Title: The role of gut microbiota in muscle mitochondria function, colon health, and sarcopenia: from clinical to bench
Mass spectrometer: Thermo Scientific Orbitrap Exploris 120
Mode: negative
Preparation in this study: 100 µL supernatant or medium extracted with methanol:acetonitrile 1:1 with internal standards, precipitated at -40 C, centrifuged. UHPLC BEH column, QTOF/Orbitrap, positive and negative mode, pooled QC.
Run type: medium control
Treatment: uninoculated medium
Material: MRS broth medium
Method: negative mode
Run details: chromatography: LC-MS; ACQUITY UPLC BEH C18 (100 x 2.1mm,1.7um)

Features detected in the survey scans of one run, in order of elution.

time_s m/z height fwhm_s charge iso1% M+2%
231 232.1 6.0e5 6 - - -
231 549.2 5.8e5 3 - - -
231 234.1 5.6e5 10 - - -
231 273.1 5.4e5 5 - - -
231 165.0 5.2e5 6 - - -
231 560.3 5.2e5 7 1 38 -
231 479.2 5.1e5 5 1 34 -
231 383.1 3.9e5 3 - - -
231 481.2 3.8e5 3 - - -
231 712.3 3.7e5 4 1 38 -
231 970.4 3.5e5 3 1 61 -
231 277.1 3.0e5 6 - - -
231 454.2 2.8e5 4 - - -
231 632.3 2.7e5 3 - - -
231 577.2 2.6e5 5 - - -
231 457.2 2.3e5 7 - - -
231 522.2 2.3e5 7 - - -
231 335.1 2.0e5 3 - - -
231 472.2 1.8e5 3 - - -
231 491.3 1.3e5 5 - - -
231 553.2 1.3e5 3 - - -
231 515.2 1.2e5 11 - - -
231 295.1 1.2e5 4 - - -
231 731.3 1.2e5 3 - - -
231 861.9 1.1e5 4 - - -
231 269.2 1.0e5 20 - - -
231 381.0 1.0e5 7 - - -
231 332.1 1.6e6 3 1 16 13
231 152.1 1.4e6 3 - - -
231 321.1 1.3e6 2 1 16 -
231 224.1 1.3e6 3 - - -
231 314.1 1.2e6 3 - - -
231 168.0 1.2e6 3 - - -
231 487.2 1.2e6 3 - - -
231 345.2 1.1e6 3 - - -
231 435.2 1.1e6 3 1 19 -
231 250.1 1.1e6 4 - - -
231 148.0 1.1e6 3 - - -
231 246.1 8.1e5 6 - - -
231 204.1 6.8e5 5 - - -
231 260.1 6.4e5 3 - - -
231 413.1 5.9e5 3 - - -
231 508.2 5.5e5 7 1 16 -
231 344.1 5.2e5 3 - - -
231 634.8 5.1e5 4 1 27 -
231 253.1 4.8e5 5 - - -
231 535.2 4.5e5 9 - - -
231 264.1 4.4e5 5 - - -
231 704.3 4.2e5 3 - - -
231 241.1 3.5e5 5 - - -
231 207.1 3.5e5 3 - - -
231 819.4 3.1e5 7 - - -
231 504.2 3.1e5 3 - - -
231 412.2 3.1e5 3 - - -
231 324.1 2.6e5 5 - - -
231 230.1 2.6e5 3 - - -
231 615.3 2.5e5 4 - - -
231 579.3 2.4e5 5 - - -
231 814.9 2.4e5 3 - - -
231 298.1 2.3e5 4 - - -
231 354.1 2.2e5 3 - - -
231 196.1 2.1e5 3 - - -
231 313.1 2.0e5 2 - - -
231 399.1 2.0e5 3 - - -
231 457.7 2.0e5 3 - - -
231 372.2 2.0e5 7 - - -
231 213.1 1.9e5 3 - - -
231 501.2 1.9e5 3 - - -
231 530.2 1.8e5 6 - - -
231 303.1 1.6e5 5 - - -
231 311.1 1.6e5 6 - - -
231 659.3 1.5e5 3 - - -
231 576.2 1.5e5 5 - - -
231 456.2 1.5e5 16 - - -
231 855.4 1.4e5 3 - - -
231 272.1 1.4e5 3 - - -
231 469.2 1.3e5 5 - - -
231 714.3 1.2e5 7 - - -
231 352.1 1.0e5 3 - - -
231 593.2 9.5e4 8 - - -
231 138.0 6.3e4 5 - - -
232 556.2 1.2e6 3 - - -
232 433.2 1.1e6 4 - - -
232 362.1 1.1e6 3 - - -
232 416.2 1.1e6 3 - - -
232 478.2 9.3e5 4 - - -
232 536.2 8.8e5 3 - - -
232 375.1 8.7e5 6 - - -
232 464.2 8.3e5 3 - - -
232 405.2 7.3e5 3 - - -
232 389.2 6.8e5 6 - - -
232 320.1 4.8e5 3 - - -
232 429.2 4.1e5 3 - - -
232 318.1 4.0e5 11 - - -
232 278.1 3.8e5 4 - - -
232 205.0 3.3e5 5 - - -
232 458.2 3.3e5 3 - - -
232 199.1 2.9e5 5 - - -
232 815.4 2.4e5 4 - - -
232 551.2 2.4e5 5 - - -
